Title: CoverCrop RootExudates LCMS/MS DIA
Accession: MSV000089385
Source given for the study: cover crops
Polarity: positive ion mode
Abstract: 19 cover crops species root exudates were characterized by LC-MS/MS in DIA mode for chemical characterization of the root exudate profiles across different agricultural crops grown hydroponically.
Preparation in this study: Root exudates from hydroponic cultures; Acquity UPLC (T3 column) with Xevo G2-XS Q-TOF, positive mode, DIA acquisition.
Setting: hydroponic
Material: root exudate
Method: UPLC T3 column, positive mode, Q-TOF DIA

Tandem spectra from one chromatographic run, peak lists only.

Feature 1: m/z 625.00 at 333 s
84.9600 27.9
91.0546 21.8
100.1127 21.1
112.1125 76.5
114.0916 32.7
149.0242 27.1
152.1072 40.9
201.0470 23.4
207.0663 28.3
265.1085 23.1
279.0936 25.8
285.0770 27.0
291.2043 91.2
363.1437 34.0
375.2354 32.4
389.2129 31.6
419.2605 19.8
431.2256 100.0
432.2304 21.7
464.3087 30.0
475.2528 29.1
479.1547 30.5
488.2849 20.5
493.2985 23.6
535.2886 20.7
537.3211 23.0
564.3616 58.6
589.3194 21.4

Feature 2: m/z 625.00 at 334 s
84.9599 40.1
91.0546 25.4
100.1121 25.7
112.1123 100.0
114.0915 42.7
133.0875 26.0
149.0239 38.8
178.1228 26.1
201.0477 35.8
207.0658 38.3
265.1089 30.3
279.0952 34.7
285.0767 64.9
291.2040 48.9
345.2516 32.4
363.1436 32.6
375.2355 40.7
389.2140 38.3
419.2620 35.1
431.2259 88.1
464.3104 40.4
479.1537 45.1
493.2977 29.1
535.2891 31.5
537.3251 30.8
538.2925 25.9
564.3623 70.2
589.3205 35.6

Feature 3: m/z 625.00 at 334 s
84.9603 43.2
91.0546 28.9
105.0704 26.7
112.1125 99.3
114.0919 49.7
149.0242 39.3
178.1232 34.8
201.0478 32.6
207.0658 41.1
265.1070 31.3
277.2292 28.6
279.0937 39.7
285.0764 100.0
290.1732 30.1
345.2521 30.2
375.2361 28.8
389.2133 38.8
398.2184 32.6
419.2614 40.7
431.2256 81.1
479.1543 45.0
481.2740 35.6
493.2997 29.6
535.2909 31.5
537.3229 29.2
538.2968 49.5
564.3614 65.3
589.3204 52.1

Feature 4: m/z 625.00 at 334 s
84.9601 32.0
91.0545 22.5
112.1125 73.6
114.0920 36.2
133.0878 26.9
149.0244 30.3
178.1234 37.3
201.0485 28.6
207.0667 29.8
265.1082 26.2
277.2271 26.7
279.0949 28.1
285.0764 100.0
290.1730 21.6
345.2530 21.4
389.2162 26.2
398.2205 48.1
419.2626 34.7
431.2258 77.9
469.1118 30.3
479.1560 38.0
481.2737 33.6
535.2883 29.7
537.3254 23.0
538.2947 85.6
538.7977 35.4
564.3626 39.8
589.3193 42.0

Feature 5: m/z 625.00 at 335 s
84.9600 18.9
112.1122 46.6
114.0922 20.9
133.0859 17.2
149.0247 18.9
178.1227 22.2
201.0476 18.2
207.0665 17.8
265.1082 16.1
277.2279 18.6
279.0943 18.6
285.0768 61.4
329.1030 17.8
398.2209 36.9
419.2611 22.6
431.2256 49.4
469.1120 16.6
479.1549 21.9
481.2755 18.1
531.3890 16.5
535.2886 18.5
537.3231 14.9
538.2962 100.0
538.7979 39.3
539.2990 17.0
545.2865 16.5
564.3635 14.0
589.3207 23.2

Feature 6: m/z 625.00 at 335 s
84.9599 12.5
91.0542 9.9
112.1122 36.4
114.0919 12.2
133.0875 17.6
149.0246 11.9
178.1226 12.8
201.0470 11.4
207.0667 13.4
265.1093 11.2
279.0941 11.7
285.0771 33.7
329.1034 15.4
398.2206 33.0
398.7217 10.8
419.2622 16.3
431.2257 31.8
479.1537 15.8
481.2753 14.4
531.3896 13.3
535.2893 15.5
537.3225 10.6
538.2960 100.0
538.7972 44.5
539.2993 16.6
545.2851 13.9
546.2841 9.7
589.3185 14.3

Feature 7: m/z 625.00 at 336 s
84.9599 7.6
89.0601 6.8
91.0546 6.6
112.1124 24.9
114.0917 8.3
133.0871 12.8
135.0811 9.8
149.0242 9.9
201.0480 7.7
207.0668 9.5
265.1085 7.4
279.0939 7.7
285.0776 11.7
329.1031 9.7
398.2201 18.1
419.2628 12.0
431.2254 15.4
479.1537 10.5
481.2770 6.7
505.3720 7.7
531.3887 7.3
535.2889 12.0
538.2966 100.0
538.7982 47.6
539.2989 16.2
545.2850 10.0
546.2816 9.5
589.3194 6.9

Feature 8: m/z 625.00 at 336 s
84.9599 5.1
89.0597 5.6
112.1122 18.0
114.0918 6.1
133.0873 11.3
135.0810 8.6
149.0241 7.8
177.1124 5.2
201.0473 5.6
207.0658 7.2
240.1756 5.6
265.1082 6.6
279.0938 5.8
329.1024 5.1
398.2197 9.4
419.2620 8.4
431.2251 8.3
477.2583 5.2
479.1524 7.6
505.3727 8.4
535.2894 9.8
537.3221 5.1
538.2961 100.0
538.7973 49.0
539.2985 15.8
545.2861 8.7
546.2823 8.8
593.3151 5.5

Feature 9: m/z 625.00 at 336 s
84.9602 5.7
89.0604 5.8
112.1124 20.0
114.0914 6.2
133.0871 12.0
135.0815 8.6
149.0239 7.5
177.1135 5.3
201.0482 5.0
207.0662 8.8
240.1749 7.9
265.1083 8.0
279.0954 5.7
398.2213 6.2
419.2622 9.4
431.2267 5.8
477.2563 6.2
479.1536 9.5
505.3734 14.8
535.2892 9.3
537.3227 5.5
538.2966 100.0
538.7975 49.1
539.2989 15.7
545.2855 11.2
546.2836 10.5
564.3629 4.8
593.3167 7.4

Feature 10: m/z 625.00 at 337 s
84.9599 8.1
112.1123 31.5
114.0916 9.7
133.0869 13.0
135.0813 13.5
149.0240 13.8
207.0662 15.5
240.1747 13.1
265.1077 13.5
279.0939 6.9
365.2417 6.8
419.2613 14.7
455.3522 8.6
473.3625 7.9
477.2609 10.8
479.1533 16.7
481.2757 7.4
505.3731 33.1
506.3779 8.2
535.2882 10.9
538.2966 100.0
538.7975 47.6
539.2991 15.9
545.2860 19.9
545.7878 8.4
546.2823 10.0
564.3618 9.4
593.3151 10.5

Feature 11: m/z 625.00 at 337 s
84.9600 15.7
112.1124 60.3
114.0922 16.5
133.0873 18.0
135.0811 23.5
149.0240 32.1
201.0477 14.7
207.0664 33.2
238.1599 15.1
240.1756 25.4
265.1086 28.4
419.2620 26.4
455.3530 14.6
473.3624 14.5
477.2589 20.1
479.1539 39.1
481.2768 13.2
505.3725 69.9
506.3753 18.1
535.2894 14.1
537.3228 14.4
538.2965 100.0
538.7977 44.2
539.2991 15.7
545.2849 36.8
545.7877 16.1
546.2845 13.9
564.3633 18.0

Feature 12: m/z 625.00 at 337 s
84.9602 27.0
91.0548 21.9
112.1122 100.0
114.0915 25.1
133.0870 24.5
135.0811 28.7
149.0236 56.2
201.0471 22.2
207.0662 64.2
229.0484 22.0
231.0575 20.6
238.1587 23.8
240.1748 41.2
265.1079 59.4
279.0941 22.8
398.2194 29.2
419.2615 49.1
423.3622 22.4
477.2591 25.2
479.1531 80.4
481.2756 18.1
505.3726 96.1
506.3759 23.9
537.3226 23.9
538.2974 65.9
538.7978 29.2
545.2863 36.1
564.3624 22.6

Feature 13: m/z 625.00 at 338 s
84.9599 27.4
91.0547 20.1
100.1129 17.5
112.1126 97.5
114.0926 27.0
135.0808 22.3
149.0242 65.8
201.0472 26.0
207.0660 66.8
229.0490 24.1
231.0580 26.7
238.1592 20.5
240.1752 37.4
265.1081 71.5
276.1031 17.7
279.0949 30.0
325.1276 19.4
398.2196 45.5
419.2619 53.1
423.3630 19.6
477.2556 25.2
479.1534 100.0
505.3727 69.5
535.2910 17.9
537.3231 25.7
538.2970 29.8
545.2852 24.1
564.3607 17.9

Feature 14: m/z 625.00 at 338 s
84.9600 29.3
91.0551 21.7
112.1124 86.4
114.0919 33.3
133.0863 26.7
135.0817 20.5
149.0235 55.0
201.0483 27.2
207.0660 60.7
229.0487 18.5
231.0580 23.1
240.1749 27.7
265.1078 73.4
276.1021 22.3
279.0942 28.2
325.1270 22.0
398.2189 52.6
398.7218 21.4
419.2624 60.1
423.3629 16.5
435.2355 20.9
477.2621 16.4
479.1535 100.0
480.1581 20.1
505.3734 29.7
537.3246 28.1
564.3632 21.6
598.2307 16.7

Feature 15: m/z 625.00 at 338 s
84.9601 37.0
91.0548 23.4
112.1123 98.3
114.0919 36.9
133.0881 35.5
149.0234 62.5
153.0475 28.3
201.0473 30.8
207.0655 63.5
231.0572 20.6
231.0946 41.8
240.1749 25.7
265.1075 75.8
276.1037 33.2
279.0945 31.1
325.1271 26.0
349.1927 20.2
362.1957 26.8
395.2096 19.6
398.2199 78.5
398.7230 25.6
419.2629 76.6
435.2387 32.4
479.1530 100.0
537.3227 35.4
550.3456 26.9
564.3619 34.4
598.2297 20.1

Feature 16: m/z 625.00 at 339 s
84.9601 40.1
91.0546 24.9
105.0702 23.3
112.1122 100.0
114.0918 41.2
125.0154 34.8
133.0872 35.9
149.0238 56.0
153.0474 62.4
201.0474 33.6
207.0659 67.1
231.0942 94.7
265.1079 74.4
276.1032 36.7
279.0941 35.8
325.1274 33.0
362.1945 40.2
398.2194 66.4
419.2636 91.9
427.1954 22.7
435.2362 31.9
479.1534 97.2
537.3240 41.6
550.3466 45.3
560.3063 33.9
564.3619 60.5
597.3458 23.4
609.3468 23.3

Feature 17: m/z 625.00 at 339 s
84.9601 26.0
91.0545 19.6
112.1125 66.4
114.0917 27.3
125.0156 35.9
133.0878 26.3
149.0238 41.2
153.0474 67.9
184.0747 17.2
201.0474 21.0
207.0663 48.9
231.0942 100.0
232.0990 16.4
265.1077 54.1
276.1027 17.2
279.0952 24.5
325.1269 24.2
362.1943 38.4
398.2205 29.7
419.2635 65.8
479.1536 72.2
535.3027 19.4
537.3246 22.8
550.3461 36.5
560.3080 50.4
560.8093 24.8
564.3625 47.1
609.3472 24.1

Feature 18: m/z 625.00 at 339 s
84.9602 20.3
112.1121 45.4
114.0916 20.5
125.0153 36.8
133.0856 15.3
149.0239 32.4
153.0470 65.4
201.0475 15.9
207.0657 36.8
231.0943 100.0
232.0991 14.7
253.0769 15.1
265.1078 46.0
279.0938 18.0
325.1279 19.8
362.1943 37.8
419.2637 44.6
475.2514 19.8
479.1536 64.5
537.3231 15.2
550.3455 20.7
559.7982 14.5
560.3080 74.6
560.8109 35.3
561.3110 14.8
564.3630 41.9
567.2979 17.4
609.3459 18.3

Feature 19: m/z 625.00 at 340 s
84.9599 16.4
112.1123 40.4
114.0920 19.9
125.0156 34.6
133.0874 19.9
149.0239 30.8
153.0467 65.3
201.0473 14.4
207.0662 33.5
222.1285 16.8
231.0941 93.8
232.0984 13.0
253.0765 15.0
265.1077 44.0
279.0948 16.1
325.1275 19.7
362.1943 32.2
419.2637 38.9
420.2342 16.8
469.1116 13.2
475.2521 40.6
479.1534 62.7
560.3090 100.0
560.8106 51.4
561.3108 18.0
564.3618 34.0
567.2995 17.4
568.2969 13.2

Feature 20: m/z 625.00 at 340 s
84.9603 9.3
112.1127 25.4
114.0917 11.9
125.0162 17.9
133.0855 11.3
149.0237 21.7
153.0472 33.0
201.0472 9.0
207.0657 22.2
222.1288 16.5
231.0940 49.0
265.1076 32.8
279.0941 9.9
325.1266 15.0
362.1924 17.3
419.2624 22.8
420.2360 18.3
469.1116 13.6
475.2521 44.4
476.2545 9.3
479.1534 44.9
480.1559 7.9
560.3092 100.0
560.8106 49.5
561.3115 18.0
564.3621 18.0
567.2986 11.9
568.2943 11.2

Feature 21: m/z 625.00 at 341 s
84.9602 7.3
112.1122 16.9
114.0913 7.9
125.0154 7.0
133.0866 11.6
149.0237 17.1
153.0471 14.7
207.0660 18.2
222.1282 12.8
231.0939 21.6
265.1077 23.8
279.0946 6.6
325.1268 12.5
362.1910 9.4
419.2623 15.2
420.2339 17.2
439.1918 8.0
469.1116 13.8
475.2513 47.9
476.2552 9.4
477.2528 6.6
479.1532 33.5
560.3088 100.0
560.8104 50.4
561.3115 17.7
564.3616 7.0
567.2975 10.6
568.2951 10.9

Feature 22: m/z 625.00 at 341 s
84.9598 7.0
112.1124 17.4
114.0919 9.0
133.0874 12.3
149.0236 18.5
153.0478 7.1
207.0658 18.4
222.1276 10.4
231.0943 11.1
237.0767 9.9
265.1078 23.5
325.1267 12.7
362.1893 8.4
419.2618 14.7
420.2342 23.1
420.7351 7.9
427.1969 9.0
439.1910 10.6
469.1107 16.3
475.2517 58.5
476.2568 12.1
479.1532 36.5
560.3091 100.0
560.8105 51.3
561.3119 18.9
567.2985 12.9
568.2974 12.1
617.2787 7.6

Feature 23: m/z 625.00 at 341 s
84.9601 10.6
112.1126 24.7
114.0914 12.2
133.0871 16.4
149.0235 26.0
207.0662 24.6
222.1288 11.2
237.0762 14.2
265.1079 33.0
325.1266 16.8
362.1875 12.3
419.2626 21.4
420.2335 31.4
420.7335 11.5
427.1962 12.6
439.1901 15.5
469.1116 29.0
475.2518 75.6
476.2554 14.8
479.1534 45.3
560.3092 100.0
560.8113 50.6
561.3112 17.4
567.2979 22.5
567.7994 10.1
568.2954 13.2
617.2796 17.6
618.4573 15.5

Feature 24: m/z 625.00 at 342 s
84.9604 21.6
112.1124 48.4
114.0921 22.2
133.0871 16.5
149.0239 48.5
193.0499 18.3
207.0664 42.9
237.0769 34.8
265.1081 54.2
279.0937 18.3
325.1267 27.5
362.1883 26.3
419.2624 34.4
420.2347 45.5
427.1964 27.1
439.1916 21.1
463.2890 22.0
469.1110 68.2
475.2516 100.0
476.2559 19.1
479.1537 70.5
560.3085 94.8
560.8105 50.0
561.3117 20.2
567.2991 43.7
567.8006 18.5
617.2795 33.4
618.4576 36.3

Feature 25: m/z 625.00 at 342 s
84.9600 21.7
112.1124 48.2
114.0917 23.7
133.0872 15.3
149.0238 51.1
193.0503 30.4
201.0466 16.1
207.0659 39.0
237.0764 53.0
265.1082 54.6
279.0940 18.8
325.1267 22.7
362.1872 28.6
419.2617 34.4
420.2330 26.1
427.1953 25.0
463.2870 23.7
469.1107 100.0
470.1141 19.1
475.2512 70.6
477.2505 18.1
479.1537 68.8
560.3090 48.2
560.8109 22.8
567.2981 33.3
617.2790 24.2
618.4555 44.7
619.4616 15.3

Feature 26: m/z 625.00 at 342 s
84.9602 16.8
91.0548 11.8
112.1126 39.9
114.0920 18.8
149.0242 38.4
193.0500 26.8
201.0467 14.2
207.0666 28.8
237.0769 56.0
240.1755 15.2
255.0905 10.6
265.1085 37.6
279.0942 17.3
325.1276 15.7
362.1874 26.3
419.2616 25.1
420.2348 16.2
427.1971 15.6
463.2881 18.9
469.1112 100.0
470.1144 19.7
475.2515 36.8
477.2505 12.7
479.1546 52.2
537.3250 11.2
560.3105 13.1
567.2973 13.5
618.4556 28.5

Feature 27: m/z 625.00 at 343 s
84.9605 16.3
91.0547 13.4
112.1123 37.5
114.0916 17.5
149.0238 37.6
193.0501 26.1
201.0474 15.4
207.0658 26.4
237.0767 56.7
240.1753 23.9
255.0898 15.3
265.1081 36.9
276.1036 11.7
279.0946 17.5
315.1778 11.1
319.2391 10.8
362.1875 34.2
419.2607 22.8
420.2338 16.4
463.2875 20.5
469.1116 100.0
470.1150 21.3
475.2517 27.8
477.2525 11.9
479.1547 49.7
529.1697 14.8
577.3937 10.7
618.4567 17.4

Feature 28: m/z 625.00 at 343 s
84.9601 25.1
91.0550 17.1
112.1125 54.3
114.0918 25.7
149.0235 46.8
193.0504 28.8
201.0470 20.1
207.0662 34.6
237.0766 61.4
240.1756 43.7
255.0906 20.1
265.1080 49.6
276.1035 26.5
279.0939 20.5
315.1783 20.4
319.2387 20.4
362.1870 68.5
363.1891 20.7
419.2617 30.8
420.2330 36.4
463.2878 30.5
466.1959 21.1
469.1105 100.0
470.1160 21.3
475.2519 44.3
479.1544 64.1
529.1693 35.1
577.3932 21.1

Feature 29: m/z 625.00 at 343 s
84.9602 32.2
112.1123 73.1
114.0920 38.5
133.0863 25.8
149.0238 65.1
201.0483 31.0
207.0655 47.0
234.1133 31.2
237.0765 46.2
240.1756 70.0
265.1082 64.6
276.1026 51.5
279.0938 32.2
315.1782 44.9
319.2376 28.5
362.1868 100.0
363.1874 28.8
419.2611 35.0
420.2337 77.6
420.7341 29.3
463.2874 46.8
466.1960 42.2
469.1105 71.4
475.2521 62.7
479.1545 80.5
529.1686 49.1
577.3940 32.1
582.3205 27.8

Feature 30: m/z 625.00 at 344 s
84.9600 32.9
112.1122 76.1
114.0920 38.5
133.0869 30.6
149.0238 66.4
201.0476 28.0
207.0656 53.2
234.1129 47.0
240.1758 55.9
265.1082 58.3
276.1026 70.4
308.1866 29.8
315.1786 59.8
319.2379 29.2
362.1870 75.3
401.2082 37.4
419.2607 29.4
420.2336 100.0
420.7342 37.0
427.1944 33.4
463.2882 48.3
466.1955 67.4
469.1131 28.4
475.2522 65.8
479.1553 78.9
529.1699 38.8
577.3943 34.6
582.3218 64.2

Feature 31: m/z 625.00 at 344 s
84.9602 28.4
112.1124 63.1
114.0919 32.9
133.0871 34.5
149.0238 71.0
201.0475 24.5
207.0663 47.9
234.1132 50.5
240.1753 35.7
265.1081 52.5
276.1027 74.1
279.0948 28.4
308.1867 25.1
315.1782 61.9
362.1877 40.4
401.2079 40.9
419.2611 26.0
420.2332 90.2
420.7338 33.7
427.1962 46.0
452.2263 25.4
463.2876 44.4
466.1949 76.9
475.2518 63.4
479.1552 59.5
577.3931 28.3
582.3218 100.0
582.8232 45.6

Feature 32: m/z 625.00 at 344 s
84.9603 19.2
112.1124 37.8
114.0916 17.3
133.0875 23.3
149.0238 61.4
166.0504 22.7
207.0660 31.6
229.0492 14.5
234.1137 31.8
240.1755 16.1
265.1082 27.6
276.1028 42.1
279.0941 14.6
315.1786 42.7
319.2376 14.9
351.2613 21.0
401.2075 23.2
420.2332 50.9
420.7340 19.4
427.1964 37.9
463.2875 27.9
466.1953 45.8
475.2514 40.2
479.1570 34.1
577.3939 16.0
582.3218 100.0
582.8243 49.4
583.3243 20.4

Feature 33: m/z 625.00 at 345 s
84.9605 10.7
112.1129 26.9
114.0921 12.2
133.0874 15.7
138.0918 10.1
149.0236 48.3
166.0507 26.9
207.0663 22.1
229.0487 13.8
234.1132 13.6
252.1754 10.5
265.1080 16.9
276.1023 18.8
315.1791 30.0
316.2277 15.2
351.2621 21.6
401.2078 11.5
420.2332 21.8
427.1963 22.7
460.3151 12.2
463.2870 16.7
466.1961 21.0
475.2514 21.9
479.1545 14.8
582.3227 100.0
582.8244 50.1
583.3260 19.9
589.3120 12.0

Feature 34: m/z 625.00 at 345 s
84.9603 9.2
112.1124 21.7
114.0918 10.4
133.0871 13.9
138.0920 16.5
149.0239 54.3
166.0505 36.9
207.0658 20.9
229.0484 16.7
265.1086 13.0
278.1728 10.9
315.1788 28.9
316.2274 15.7
351.2623 23.7
367.1775 11.7
420.2344 10.6
427.1983 14.7
435.1269 10.4
460.3148 18.5
463.2875 15.1
475.2513 14.4
479.1565 11.8
582.3225 100.0
582.8241 52.3
583.3253 19.8
589.3120 11.1
590.3094 11.5
618.4568 12.5

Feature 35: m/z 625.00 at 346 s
112.1123 27.9
114.0916 13.9
121.0290 12.1
133.0865 14.8
138.0915 33.2
149.0236 81.9
162.0924 13.4
166.0502 59.3
207.0660 31.2
229.0480 27.2
265.1082 15.4
278.1731 20.2
279.2072 23.3
315.1780 42.4
316.2282 19.0
351.2618 25.6
367.1774 14.8
435.1276 21.4
442.2466 17.3
460.3142 39.6
463.2879 19.5
475.2516 12.9
582.3217 100.0
582.8239 53.6
583.3253 20.5
589.3107 19.2
590.3104 14.1
618.4559 27.2

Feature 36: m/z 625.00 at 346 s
83.0858 15.0
110.0970 18.7
112.1127 35.5
114.0919 15.2
133.0873 16.7
138.0918 54.3
149.0236 100.0
162.0916 27.2
166.0502 79.2
207.0659 37.0
229.0483 48.2
248.1290 15.8
261.1971 21.2
265.1082 16.0
278.1729 36.2
279.2068 52.8
315.1785 61.3
351.2618 18.3
367.1769 14.9
435.1268 36.0
442.2463 30.1
460.3145 61.6
461.3176 15.9
463.2878 25.4
582.3224 72.8
582.8228 37.8
589.3114 25.1
618.4566 40.8

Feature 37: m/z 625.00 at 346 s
84.9597 17.0
110.0970 17.5
112.1125 40.2
114.0916 19.4
121.0295 16.9
138.0915 58.9
149.0237 100.0
162.0921 47.3
166.0502 71.5
207.0658 44.5
229.0480 66.8
248.1299 17.1
261.1961 34.2
265.1074 16.6
278.1720 37.4
279.0942 16.5
279.2069 83.7
315.1781 80.8
435.1262 49.8
442.2458 45.4
442.7467 16.8
460.3147 62.6
463.2874 29.5
475.2526 16.7
582.3219 41.9
582.8240 18.4
589.3120 20.7
618.4560 40.8

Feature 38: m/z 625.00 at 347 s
84.9602 17.1
112.1123 37.5
114.0919 22.1
138.0917 44.2
149.0238 83.1
162.0917 57.3
166.0509 47.4
207.0657 48.8
229.0484 79.2
243.1863 17.2
252.1761 19.8
261.1967 39.7
265.1085 16.0
277.1422 17.4
278.1735 27.5
279.0939 17.1
279.2072 100.0
285.1580 37.9
315.1782 97.5
435.1267 59.6
442.2461 47.3
442.7493 19.8
460.3148 47.8
463.2873 32.3
475.2534 23.5
582.3241 19.5
589.3110 16.7
618.4572 29.4

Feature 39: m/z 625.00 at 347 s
84.9601 16.8
112.1122 39.7
114.0916 20.2
138.0919 26.6
149.0237 63.8
162.0921 45.2
166.0509 22.5
181.0975 27.2
201.0478 17.2
207.0656 48.9
229.0480 87.2
243.1857 15.9
252.1755 16.6
261.1966 34.4
263.1753 24.0
265.1088 14.6
279.0946 16.4
279.2074 85.4
285.1580 74.9
315.1784 100.0
316.1832 14.7
435.1270 69.4
442.2463 33.6
460.3148 25.6
463.2886 30.3
475.2527 27.0
519.2767 22.4
618.4557 16.1

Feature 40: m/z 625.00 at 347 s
84.9602 14.1
91.0548 11.4
112.1124 31.0
114.0919 16.9
149.0234 41.9
162.0921 24.5
181.0971 34.9
201.0476 12.2
207.0658 39.5
229.0481 70.3
252.1750 14.6
261.1966 17.7
263.1761 33.8
265.1074 9.6
279.0935 11.2
279.2074 49.3
285.1578 100.0
286.1615 14.9
303.2072 10.6
315.1783 84.0
316.1825 11.5
435.1269 53.8
436.1316 11.1
442.2453 18.3
463.2884 24.4
475.2523 22.2
519.2778 44.0
575.8938 10.8

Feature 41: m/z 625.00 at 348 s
84.9604 10.0
112.1127 23.4
114.0914 11.4
149.0238 24.0
162.0919 9.6
181.0974 34.6
201.0476 9.3
207.0658 23.0
221.1288 13.8
229.0484 40.1
252.1758 8.3
261.1979 7.6
263.1760 32.6
279.0945 9.1
279.2075 19.3
285.1581 100.0
286.1620 16.8
303.2073 21.1
315.1782 55.2
316.1827 7.9
435.1275 32.1
442.2483 9.8
463.2884 17.1
475.2516 14.0
513.1383 9.6
519.2781 49.5
520.2802 10.7
575.8944 7.6

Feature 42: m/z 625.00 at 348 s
84.9597 8.6
112.1126 18.7
114.0920 8.7
136.0764 7.4
139.0509 7.5
149.0234 17.2
181.0976 36.2
201.0471 8.7
207.0658 15.9
215.1291 7.3
221.1288 22.8
229.0479 21.8
263.1761 31.9
279.0940 6.1
279.2072 7.6
285.1580 100.0
286.1614 15.7
303.2070 37.7
304.2104 6.8
315.1785 40.1
435.1281 17.2
442.2462 8.5
463.2878 14.7
475.2519 9.6
513.1379 12.5
519.2781 59.1
520.2819 13.1
604.3327 11.9

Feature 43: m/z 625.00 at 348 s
84.9602 8.6
112.1124 17.2
114.0915 8.2
121.0383 7.8
139.0506 11.7
149.0239 18.6
181.0975 35.7
207.0658 13.4
215.1291 8.5
221.1289 41.7
222.1310 9.1
229.0477 12.4
263.1763 33.1
285.1579 100.0
286.1614 15.3
303.2071 68.5
304.2099 13.0
315.1777 33.8
435.1280 10.3
442.2448 13.5
463.2873 14.8
475.2513 9.1
513.1373 17.9
519.2782 64.5
520.2816 13.6
598.2284 8.5
604.3338 21.5
604.8372 10.2

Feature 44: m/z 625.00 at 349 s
84.9602 8.0
112.1122 17.6
114.0917 8.9
121.0390 12.0
139.0505 19.3
149.0237 18.4
181.0973 25.9
207.0655 12.3
221.1287 59.2
222.1297 14.0
229.0476 8.0
263.1758 22.4
285.1577 68.5
286.1613 10.0
303.2070 100.0
304.2099 20.8
315.1782 28.1
418.2958 7.8
442.2458 20.1
442.7465 7.8
463.2879 14.4
513.1367 21.3
519.2779 44.9
520.2822 11.1
598.2289 15.7
604.3345 33.1
604.8361 16.9
616.2396 14.2

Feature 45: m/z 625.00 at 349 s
112.1123 13.6
121.0389 11.9
133.0867 8.0
139.0508 18.3
149.0238 17.0
181.0972 11.4
207.0662 9.5
221.1291 60.4
222.1299 15.9
263.1760 10.7
285.1577 30.9
303.2073 100.0
304.2108 18.8
315.1785 16.2
325.1889 7.7
418.2953 9.5
442.2465 24.5
442.7488 8.9
463.2883 11.9
479.2634 7.6
513.1376 21.8
519.2782 21.0
580.2178 9.2
598.2280 17.9
604.3353 44.5
604.8367 23.2
605.3376 9.8
616.2398 16.6

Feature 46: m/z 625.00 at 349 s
112.1120 13.8
114.0919 7.5
121.0393 12.2
133.0867 9.6
139.0508 17.3
149.0238 17.0
207.0661 11.7
221.1292 58.7
222.1297 17.7
229.0483 9.8
285.1571 13.3
303.2074 100.0
304.2105 18.4
315.1773 11.5
325.1893 7.9
365.1214 9.5
418.2957 13.4
442.2462 27.7
442.7475 11.0
463.2867 11.5
513.1371 31.1
519.2779 10.5
580.2184 11.3
598.2289 22.8
604.3351 49.4
604.8363 26.9
605.3373 10.9
616.2398 20.4

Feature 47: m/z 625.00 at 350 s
112.1124 19.1
114.0921 10.2
121.0381 11.7
133.0867 10.1
139.0507 17.7
149.0237 23.9
207.0661 17.6
221.1291 59.4
222.1296 21.4
229.0480 20.9
244.2068 13.5
303.2076 100.0
304.2106 20.1
365.1217 15.9
418.2957 15.0
435.1284 14.7
442.2461 35.4
442.7482 13.4
463.2874 14.5
513.1376 50.4
514.1414 12.0
519.2778 10.5
580.2188 13.5
598.2288 27.4
604.3359 50.2
604.8369 27.1
611.3252 10.2
616.2402 24.5

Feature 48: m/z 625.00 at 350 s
112.1121 28.6
114.0923 15.3
133.0871 15.7
139.0507 17.7
149.0238 39.0
207.0657 33.3
221.1291 60.1
222.1296 23.7
229.0486 51.3
244.2063 35.0
246.2427 27.2
303.2070 100.0
304.2101 19.7
365.1209 31.0
418.2950 16.5
435.1263 36.6
442.2453 45.3
442.7466 16.3
463.2874 23.3
513.1373 80.4
514.1402 17.7
519.2770 24.3
580.2195 17.1
598.2289 34.0
604.3348 48.1
604.8367 23.7
611.3240 18.5
616.2402 29.7

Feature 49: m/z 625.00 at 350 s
84.9602 21.7
112.1124 45.6
114.0923 23.5
149.0238 57.1
201.0490 18.7
207.0659 56.9
221.1292 48.9
222.1294 22.1
229.0483 100.0
244.2069 59.1
246.2442 68.7
265.1078 19.4
303.2077 80.0
365.1211 34.0
435.1273 76.5
442.2467 44.4
463.2883 33.2
464.2600 21.5
479.1532 17.7
507.3149 16.9
513.1380 96.8
514.1409 21.2
519.2777 47.0
598.2296 29.4
604.3352 35.8
604.8366 17.2
611.3248 21.1
616.2405 25.9

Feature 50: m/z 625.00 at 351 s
84.9603 18.4
98.9851 15.2
112.1127 45.7
114.0922 20.8
149.0237 59.0
201.0472 17.4
207.0659 53.2
221.1296 22.7
229.0480 100.0
235.2177 14.2
244.2064 48.6
246.2432 76.3
265.1077 20.3
279.0941 20.8
303.2081 37.0
363.1415 14.1
365.1223 15.9
435.1270 77.4
436.1307 14.8
442.2471 19.9
463.2872 26.2
464.2608 31.4
475.2513 14.9
479.1539 18.4
507.3161 17.3
513.1382 60.8
519.2781 47.7
604.3345 15.6

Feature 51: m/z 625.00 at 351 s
84.9600 20.5
98.9849 22.4
112.1125 43.8
114.0922 24.6
149.0237 65.3
201.0479 18.8
207.0658 59.3
221.0762 16.2
229.0481 100.0
235.2171 15.0
240.1760 14.8
244.2068 40.4
246.2433 76.6
252.1745 16.2
265.1082 21.2
279.0956 19.9
303.2074 17.1
363.1425 23.7
432.3115 14.7
435.1267 74.5
463.2877 28.5
464.2592 48.1
464.7606 17.5
475.2521 19.0
479.1532 19.8
507.3144 19.2
513.1375 33.5
519.2787 52.6
